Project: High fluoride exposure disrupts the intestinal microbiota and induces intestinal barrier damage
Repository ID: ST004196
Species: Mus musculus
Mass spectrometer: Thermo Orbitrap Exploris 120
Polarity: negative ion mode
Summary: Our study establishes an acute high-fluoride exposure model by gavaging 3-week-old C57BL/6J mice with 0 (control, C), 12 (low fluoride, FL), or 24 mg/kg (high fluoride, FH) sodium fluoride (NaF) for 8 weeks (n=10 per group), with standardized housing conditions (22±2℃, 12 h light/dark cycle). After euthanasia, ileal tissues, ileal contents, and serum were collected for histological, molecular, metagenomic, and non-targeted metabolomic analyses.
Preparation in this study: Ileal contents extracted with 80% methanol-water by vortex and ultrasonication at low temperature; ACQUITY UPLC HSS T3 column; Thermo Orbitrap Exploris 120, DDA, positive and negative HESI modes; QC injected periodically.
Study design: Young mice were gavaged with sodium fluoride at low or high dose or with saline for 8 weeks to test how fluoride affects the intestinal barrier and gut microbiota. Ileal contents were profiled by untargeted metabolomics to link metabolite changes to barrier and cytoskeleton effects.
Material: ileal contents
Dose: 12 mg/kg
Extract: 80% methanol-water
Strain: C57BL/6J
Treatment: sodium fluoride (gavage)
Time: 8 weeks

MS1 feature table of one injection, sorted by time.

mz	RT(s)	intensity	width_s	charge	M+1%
357.9971	44	2.0e6	5	1	9
238.0247	44	1.2e6	2	-	-
253.9987	44	6.5e5	2	-	-
154.9184	44	6.4e5	6	-	-
295.9830	44	6.2e5	2	-	-
297.9801	44	4.2e5	2	-	-
297.8821	44	4.1e5	4	-	-
385.0202	44	4.1e5	2	-	-
180.0662	44	1.2e6	4	-	-
319.9179	44	6.0e5	8	-	-
445.1301	44	5.4e5	5	-	-
279.9092	44	9.0e5	5	-	-
281.9061	44	3.7e5	4	-	-
265.0405	44	1.4e6	6	-	-
251.0780	44	1.2e6	6	-	-
148.0434	44	5.9e5	6	-	-
241.9212	44	4.6e5	5	-	-
290.0626	45	7.3e5	4	1	21
205.8393	45	2.6e6	7	-	-
208.9845	45	1.1e6	7	-	-
239.9242	45	5.9e5	6	-	-
119.9467	45	5.2e5	5	-	-
264.0469	45	4.6e5	5	-	-
231.0230	45	3.9e5	5	-	-
102.9566	45	1.2e6	10	-	-
329.0111	46	2.6e6	12	-	-
273.0722	46	9.2e5	9	-	-
189.8577	46	5.3e5	12	-	-
128.0350	46	2.1e6	5	-	-
246.9773	46	5.8e5	10	-	-
257.9720	46	3.8e5	5	-	-
243.9562	46	2.0e6	9	-	-
187.8606	46	7.3e5	12	-	-
225.9860	46	4.7e5	8	-	-
328.9620	46	4.7e5	6	-	-
265.9947	46	4.4e5	10	-	-
104.9536	47	3.7e5	10	-	-
213.8889	47	8.3e5	5	-	-
191.9944	48	6.8e5	8	-	-
310.1136	48	9.0e5	4	1	19
215.8859	48	5.2e5	5	-	-
391.9953	50	2.9e6	12	1	13
227.0668	50	4.3e5	9	-	-
287.9850	50	7.0e5	11	-	-
112.9854	51	1.7e6	11	-	-
207.9308	52	3.7e5	6	-	-
75.0086	53	1.8e6	2	-	-
332.9781	54	4.8e5	10	-	-
235.9256	54	8.0e5	6	-	-
389.9796	54	7.6e5	8	-	-
75.0086	54	1.9e6	2	-	-
388.0544	54	8.2e5	4	1	14
138.9704	54	4.9e5	6	-	-
224.0229	54	4.2e5	4	-	-
111.0197	54	1.5e6	2	-	-
183.8480	55	6.8e5	3	-	-
254.9811	55	1.6e6	3	1	7
185.8449	55	4.2e5	3	-	-
190.9280	55	8.4e5	6	-	-
103.0034	55	6.3e5	3	-	-
203.0669	56	2.5e6	2	1	9
262.0014	56	1.2e6	2	-	-
150.0418	56	1.1e6	1	-	-
344.9778	56	4.7e5	2	-	-
217.0825	56	1.6e6	3	1	8
281.9854	56	1.4e6	2	-	-
126.9526	56	4.3e5	3	-	-
205.0285	56	7.9e5	2	-	-
187.1084	56	4.7e5	2	-	-
195.0292	56	4.1e5	2	-	-
101.0242	57	2.3e6	3	-	-
406.0110	57	1.6e6	4	1	11
295.0596	57	6.8e5	1	-	-
403.9956	57	6.1e5	2	-	-
410.0070	57	4.1e5	1	-	-
313.0419	57	3.2e6	1	-	-
332.1092	57	2.5e6	1	1	10
303.0589	57	2.3e6	1	1	10
292.0351	57	2.2e6	2	-	-
236.0230	57	1.9e6	2	-	-
210.0437	57	1.6e6	2	-	-
245.1137	57	1.6e6	1	1	13
210.0074	57	1.6e6	2	1	26
261.0722	57	1.5e6	1	1	13
320.0437	57	1.3e6	1	-	-
180.0333	57	1.2e6	1	-	-
206.0488	57	1.2e6	2	-	-
292.1031	57	1.1e6	2	-	-
187.0720	57	1.1e6	5	-	-
241.0573	57	1.1e6	1	-	-
147.0295	57	1.0e6	1	-	-
271.9899	57	9.6e5	2	-	-
296.0630	57	8.9e5	2	-	-
168.0178	57	8.8e5	1	-	-
217.1189	57	8.8e5	2	-	-
342.0680	57	8.6e5	1	-	-
518.1366	57	8.3e5	1	-	-
470.1267	57	8.1e5	1	-	-
229.0825	57	7.9e5	2	-	-
124.0149	57	7.2e5	1	-	-
411.0896	57	7.1e5	1	-	-
322.0460	57	6.7e5	2	-	-
357.0303	57	6.6e5	1	-	-
251.0225	57	6.5e5	2	-	-
399.1262	57	6.2e5	1	-	-
223.0753	57	6.1e5	1	-	-
116.0350	57	6.1e5	3	-	-
253.0382	57	5.8e5	2	-	-
460.1309	57	5.0e5	1	-	-
237.0545	57	4.9e5	1	-	-
186.0403	57	4.9e5	2	-	-
415.9962	57	4.7e5	1	-	-
318.1300	57	4.7e5	2	-	-
395.0944	57	4.6e5	1	-	-
187.0024	57	4.6e5	2	-	-
369.1522	57	4.2e5	1	-	-
337.0692	57	4.2e5	2	-	-
359.1197	57	4.1e5	1	-	-
341.0355	57	4.1e5	1	-	-
362.0399	57	4.1e5	1	-	-
244.1297	57	4.1e5	2	-	-
490.0741	57	3.9e5	1	-	-
214.0214	57	3.9e5	2	-	-
376.1350	57	3.9e5	2	-	-
404.0511	57	3.8e5	2	-	-
297.0470	57	3.8e5	1	-	-
444.1361	57	3.7e5	1	-	-
350.1083	57	3.3e6	2	1	18
275.0879	57	3.3e6	2	1	13
148.0434	57	2.5e6	2	-	-
161.0451	57	1.4e6	231	1	12
248.9931	57	1.2e6	2	-	-
216.0985	57	1.1e6	2	-	-
247.0930	57	1.0e6	2	-	-
152.0231	57	9.0e5	2	-	-
299.0369	57	9.0e5	2	-	-
289.0672	57	8.7e5	2	-	-
278.9492	57	7.9e5	2	-	-
183.0156	57	6.8e5	2	-	-
286.9697	57	6.3e5	2	-	-
255.0470	57	6.0e5	2	-	-
173.0564	57	5.2e5	3	-	-
330.1298	57	5.2e5	3	-	-
187.0414	57	5.1e5	2	-	-
279.0398	57	5.0e5	2	-	-
400.0009	57	5.0e5	2	-	-
199.9852	57	4.9e5	2	-	-
264.0733	57	4.7e5	1	-	-
325.0414	57	4.3e5	1	-	-
373.0558	57	4.0e5	2	-	-
249.0067	57	3.9e5	2	-	-
443.1157	57	3.9e5	1	-	-
280.9650	57	1.1e6	3	-	-
122.0245	57	8.9e5	3	-	-
276.0401	57	7.9e5	2	-	-
310.1138	57	6.7e5	2	-	-
294.0647	57	4.6e5	2	-	-
257.0774	57	4.2e5	2	-	-
312.0944	58	1.1e6	2	-	-
349.1243	58	5.1e5	3	-	-
293.9734	58	4.8e5	3	-	-
218.0666	58	8.2e5	3	-	-
283.0777	59	5.0e5	5	-	-
238.0248	59	6.6e5	3	-	-
451.0355	59	1.9e6	3	1	25
248.0535	59	1.2e6	4	1	11
399.0955	59	8.8e5	3	1	21
98.9557	59	8.7e5	29	-	-
373.9847	59	8.2e5	19	-	-
245.0774	59	8.0e5	3	-	-
776.1985	59	7.4e5	2	1	59
300.0153	59	6.2e5	3	-	-
401.1553	59	5.6e5	2	1	24
259.1294	59	4.4e5	3	-	-
461.0642	60	2.3e6	3	1	23
542.2134	60	1.1e6	2	1	33
346.1246	60	1.0e6	3	1	15
216.0429	60	7.2e5	2	-	-
512.0182	60	6.8e5	3	-	-
163.0397	60	6.4e5	2	-	-
250.0576	60	5.3e5	3	-	-
641.1302	60	4.9e5	2	1	30
274.1402	60	4.6e5	2	-	-
217.0825	60	8.9e5	3	1	13
373.1356	60	8.2e5	3	1	15
297.0213	60	7.4e5	7	-	-
513.0258	60	7.0e5	3	1	24
231.1345	60	1.1e6	2	1	13
287.0701	60	9.9e5	3	1	13
506.0620	60	5.8e5	3	-	-
495.1823	61	1.9e6	3	1	21
87.0086	61	2.1e6	1	-	-
111.0197	61	1.9e6	12	-	-
325.9962	61	1.3e6	5	1	17
189.0400	61	8.5e5	3	-	-
264.0179	61	6.4e5	6	-	-
203.1033	61	5.3e5	2	-	-
428.0419	61	1.7e6	10	1	18
315.9794	62	1.5e6	9	-	-
257.0773	62	4.9e5	3	1	12
235.9256	62	6.5e5	6	-	-
194.9270	62	5.8e5	15	-	-
196.8844	62	3.8e5	3	-	-
190.9280	63	9.0e5	3	-	-
408.1401	63	1.7e6	2	1	19
219.0770	63	1.3e6	3	-	-
390.0699	63	5.8e5	2	-	-
317.0982	63	1.3e6	3	1	12
274.1402	63	1.1e6	2	1	10
352.0808	63	6.2e5	2	-	-
332.1455	63	5.2e5	3	1	16
488.0971	63	4.1e5	2	-	-
411.0849	63	7.3e5	2	1	26
406.0474	63	6.3e5	3	-	-
356.1089	63	6.0e5	3	1	15
520.1775	63	5.8e5	2	1	25
187.1083	63	5.7e5	2	-	-
184.0611	63	4.8e5	3	-	-
292.1031	64	3.2e6	3	1	10
115.0034	64	2.4e6	3	1	5
255.9949	64	2.2e6	6	1	9
343.0773	64	1.4e6	2	1	17
234.0072	64	1.2e6	4	1	7
393.0961	64	8.8e5	2	1	15
376.1349	64	8.7e5	3	1	16
491.1174	64	6.8e5	2	1	18
231.1345	64	6.0e5	3	-	-
165.0223	64	5.2e5	8	-	-
278.0332	64	5.0e5	3	-	-
286.0497	64	4.3e5	2	-	-
289.1034	64	4.3e5	3	-	-
242.0156	64	7.6e5	3	-	-
401.1669	64	7.0e5	2	-	-
294.0646	64	6.3e5	3	1	21
358.1608	64	5.9e5	2	-	-
147.0295	64	5.8e5	3	-	-
373.1718	64	4.8e5	2	-	-
254.0698	64	2.3e6	4	-	-
494.1629	64	1.2e6	2	1	17
302.0327	64	9.6e5	3	1	16
99.0085	64	9.1e5	3	-	-
338.1084	64	5.5e5	3	-	-
73.0293	64	2.7e6	3	1	3
173.0927	64	1.9e6	2	1	9
217.1188	64	1.2e6	3	-	-
447.1624	64	1.0e6	2	1	23
497.1079	64	5.4e5	2	-	-
527.1190	64	5.1e5	2	-	-
432.1191	64	4.7e5	3	1	19
382.0995	64	4.5e5	2	1	30
440.1890	64	4.2e5	2	-	-
426.0634	64	4.2e5	4	-	-
358.1244	65	1.3e6	2	1	16
312.0942	65	1.3e6	2	1	19
569.1616	65	1.0e6	2	1	31
631.1522	65	6.7e5	2	-	-
334.0762	65	5.2e5	2	1	28
582.1970	65	4.7e5	2	1	26
397.1466	65	1.8e6	2	1	15
380.0330	65	6.4e5	3	1	17
582.2505	65	6.3e5	2	1	31
329.0842	65	5.4e5	3	-	-
346.1245	65	1.0e6	4	1	17
117.0227	66	7.1e5	3	-	-
88.0402	66	6.6e5	3	-	-
370.1358	66	5.3e5	2	-	-
554.1510	66	4.0e5	2	-	-
518.1743	66	2.9e6	2	1	23
382.1357	66	1.3e6	2	1	19
430.0584	66	3.9e5	2	-	-
503.1634	66	2.9e6	2	1	26
349.0448	66	1.4e6	2	1	12
231.0981	66	8.1e5	4	-	-
342.9901	66	7.4e5	6	-	-
252.0750	66	5.1e5	3	-	-
482.0969	67	6.7e5	3	1	26
567.1863	67	6.6e5	2	1	33
314.0733	67	5.7e5	2	-	-
262.1290	67	1.1e6	2	1	10
379.1056	67	8.1e5	4	1	15
274.0384	67	8.0e5	4	-	-
319.0654	67	6.5e5	3	-	-
114.9328	67	2.1e6	14	-	-
406.1033	67	1.2e6	5	1	16
205.0648	67	9.8e5	2	-	-
540.1791	67	8.9e5	3	1	23
296.5475	67	4.1e5	2	-	-
579.2511	67	3.8e5	3	-	-
491.1925	68	1.8e6	3	1	19
412.0598	68	9.9e5	5	1	24
576.2816	68	8.5e5	2	1	27
255.9594	68	6.9e5	3	-	-
269.9741	68	5.6e5	10	-	-
362.1089	68	4.7e5	4	-	-
351.0766	68	4.7e5	3	-	-
566.2199	68	4.3e5	3	2	55
130.0871	68	3.3e6	3	1	7
265.9882	68	1.6e6	4	1	10
257.9565	68	4.3e5	3	-	-
308.0805	68	4.0e5	3	-	-
363.1061	68	3.8e5	4	-	-
215.1033	68	3.8e5	3	-	-
235.0718	68	1.6e6	3	-	-
284.0249	68	6.0e5	6	-	-
207.0770	68	4.0e5	2	-	-
361.1056	68	2.9e6	4	-	-
248.0228	68	8.7e5	5	1	11
277.0203	68	6.5e5	5	-	-
360.0978	68	5.6e5	5	-	-
113.9363	68	4.0e5	11	-	-
519.1580	68	3.8e5	2	1	38
125.0353	69	1.8e6	3	1	5
201.1240	69	6.2e5	3	-	-
420.1977	69	6.1e5	3	1	19
274.0218	69	4.4e5	5	-	-
313.0782	69	2.0e6	3	1	12
215.0323	69	7.1e5	5	-	-
365.0398	69	2.9e6	3	1	11
330.0683	69	2.6e6	3	1	12
381.0169	69	2.0e6	3	1	13
325.1067	69	1.1e6	4	1	13
213.1240	69	6.1e5	5	-	-
281.9734	69	5.8e5	11	-	-
498.0919	69	5.7e5	3	1	19
283.0775	69	5.6e5	8	-	-
335.0597	69	5.2e5	3	-	-
241.0460	69	4.3e5	3	1	28
535.1531	70	5.7e5	2	1	21
505.1713	70	4.7e5	2	-	-
128.9319	70	4.1e5	10	-	-
260.1246	70	8.8e5	4	1	19
297.9508	71	5.0e5	12	-	-
75.0086	72	1.5e6	1	-	-
181.0364	72	4.0e5	4	-	-
250.0750	73	5.0e5	4	-	-
219.0771	73	2.1e6	4	1	12
332.1456	74	5.6e5	4	1	13
214.0175	74	4.6e5	10	1	12
75.0086	75	1.5e6	3	-	-
237.0874	79	6.5e5	5	1	13
453.2848	79	4.3e5	117	-	-
212.0230	80	5.9e5	11	-	-
114.9328	80	7.0e5	6	-	-
293.0539	81	9.0e5	5	1	13
320.0728	81	5.3e5	5	1	9
303.0827	82	9.9e5	5	1	12
257.0774	82	1.7e6	5	1	11
196.8845	82	6.7e5	34	-	-
75.0086	83	1.5e6	6	-	-
537.1928	83	4.5e5	7	1	25
296.0994	83	9.6e5	6	-	-
75.0086	84	1.4e6	2	-	-
224.0594	84	4.0e5	8	-	-
302.1351	85	1.2e6	5	1	14
114.9328	86	6.1e5	2	-	-
75.0086	86	1.4e6	3	-	-
111.0198	86	6.7e5	4	-	-
212.8616	87	4.5e5	35	-	-
207.9308	88	5.8e5	34	-	-
281.0886	88	1.4e6	7	1	11
75.0086	90	1.5e6	1	-	-
215.1397	92	4.7e5	5	-	-
343.0806	92	1.0e6	5	1	13
345.0381	92	9.4e5	5	-	-
491.2350	92	7.2e5	4	1	24
128.0350	93	4.8e5	11	-	-
335.0096	93	3.8e5	5	1	14
286.0021	94	7.6e5	26	-	-
192.8938	96	8.1e5	30	-	-
316.1506	96	3.7e5	5	1	16
305.0815	97	5.8e5	9	-	-
355.0265	97	4.1e5	7	-	-
289.0928	97	8.0e5	7	-	-
75.0086	98	1.5e6	10	-	-
339.0491	98	8.1e5	7	-	-
519.1754	98	3.8e5	4	-	-
331.1139	98	5.2e5	7	-	-
341.0066	98	4.5e5	7	-	-
197.8075	98	3.1e6	11	1	3
195.8105	98	2.4e6	11	-	-
403.9205	98	2.2e6	8	1	13
202.0717	98	4.7e5	7	-	-
375.9757	98	4.3e5	9	-	-
401.9235	99	2.6e6	7	-	-
387.0122	99	5.1e5	8	1	19
386.0043	99	6.5e5	8	-	-
375.0524	99	5.2e5	6	-	-
377.0102	99	4.5e5	6	-	-
235.0818	99	3.7e5	6	-	-
188.0924	99	2.1e6	6	1	9
222.0403	100	4.5e5	7	-	-
267.0729	100	1.7e6	11	1	12
75.0086	100	1.5e6	1	1	3
365.9468	100	9.5e5	9	-	-
367.9438	101	6.5e5	9	-	-
87.0086	101	1.8e6	11	-	-
88.9878	101	1.3e6	16	-	-
146.9383	101	1.4e6	31	-	-
189.8577	102	1.8e6	27	-	-
336.8579	103	4.4e5	24	1	12
